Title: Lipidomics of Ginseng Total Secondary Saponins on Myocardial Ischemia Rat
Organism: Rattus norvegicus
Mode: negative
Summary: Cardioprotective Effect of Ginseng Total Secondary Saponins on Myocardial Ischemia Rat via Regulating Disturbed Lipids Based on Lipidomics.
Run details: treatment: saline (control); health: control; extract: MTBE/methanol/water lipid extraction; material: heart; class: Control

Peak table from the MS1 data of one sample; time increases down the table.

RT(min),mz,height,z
3.33,713.474,4.0e3,-
3.33,740.493,3.6e3,-
3.53,949.672,9.6e3,1
3.66,713.472,1.3e3,-
4.10,740.493,2.5e3,-
4.95,713.474,9.9e2,-
5.32,724.506,1.8e3,-
5.48,853.577,2.2e3,-
5.63,740.493,3.3e3,-
5.77,842.248,2.9e3,-
5.77,713.474,1.2e3,-
6.10,741.496,2.0e3,-
6.25,764.179,1.6e3,-
6.39,766.194,2.5e3,-
6.48,663.282,5.1e3,-
6.54,575.240,2.7e3,-
6.63,601.208,1.1e3,-
6.65,751.246,6.5e3,1
6.67,736.481,2.1e3,-
6.67,661.259,9.3e2,-
6.68,685.276,1.6e3,-
6.72,627.409,1.9e3,-
6.74,602.233,1.2e3,-
6.76,742.500,4.1e3,-
6.76,685.208,2.5e3,-
6.76,601.201,1.5e3,-
6.76,601.301,1.1e3,-
6.76,601.330,1.0e3,-
6.76,601.386,9.8e2,-
6.78,627.251,5.7e3,-
6.78,649.255,4.2e3,-
6.78,426.788,1.7e3,-
6.78,602.235,9.4e2,-
6.79,966.664,7.0e3,1
6.79,940.647,2.1e3,-
6.79,828.571,1.3e3,-
6.81,639.211,2.5e3,-
6.83,1088.746,5.4e3,1
6.83,601.231,4.4e3,-
6.83,601.274,2.3e3,1
6.83,623.226,2.2e3,-
6.83,601.220,1.9e3,-
6.83,623.214,1.1e3,-
6.85,759.213,4.2e3,-
6.85,601.316,1.2e3,-
6.87,625.255,6.3e3,1
6.87,727.336,2.2e3,-
6.87,601.176,1.0e3,-
6.90,601.194,1.5e3,-
6.96,654.303,7.3e3,-
6.96,588.243,3.1e3,-
7.01,609.221,3.1e3,-
7.01,805.410,2.7e3,-
7.01,734.169,1.7e3,-
7.03,562.316,7.9e3,-
7.03,566.251,5.8e3,-
7.03,791.491,4.9e3,1
7.08,663.276,9.1e3,-
7.10,643.289,1.1e4,-
7.14,755.264,8.0e3,1
7.14,715.471,6.2e3,1
7.14,855.584,4.7e3,-
7.16,966.664,7.9e3,1
7.16,618.318,3.3e3,1
7.18,658.238,3.3e3,-
7.18,940.648,2.7e3,-
7.18,619.274,1.7e3,-
7.18,725.509,1.7e3,-
7.19,520.269,1.0e4,-
7.19,590.251,8.3e3,-
7.19,426.789,1.9e3,-
7.21,566.251,8.1e3,-
7.21,562.316,4.4e3,-
7.21,636.256,3.7e3,-
7.21,522.264,3.4e3,-
7.21,627.271,3.4e3,-
7.21,904.576,3.2e3,-
7.23,663.291,4.5e3,-
7.23,582.285,3.3e3,-
7.25,643.289,8.4e3,-
7.25,634.238,3.1e3,-
7.27,663.277,8.5e3,-
7.29,939.644,3.3e3,-
7.29,849.565,1.9e3,-
7.30,823.252,2.2e3,-
7.32,755.264,8.6e3,1
7.32,828.555,5.5e3,1
7.32,526.316,3.1e3,-
7.32,792.495,1.7e3,-
7.34,645.305,4.9e3,-
7.34,606.303,3.8e3,-
7.36,469.237,6.9e3,-
7.38,520.269,7.2e3,-
7.38,625.253,2.2e3,-
7.39,603.271,1.1e4,1
7.39,555.273,7.1e3,-
7.39,501.240,3.1e3,-
7.41,949.673,2.6e3,1
7.43,748.306,7.1e3,-
7.45,570.284,6.7e3,-
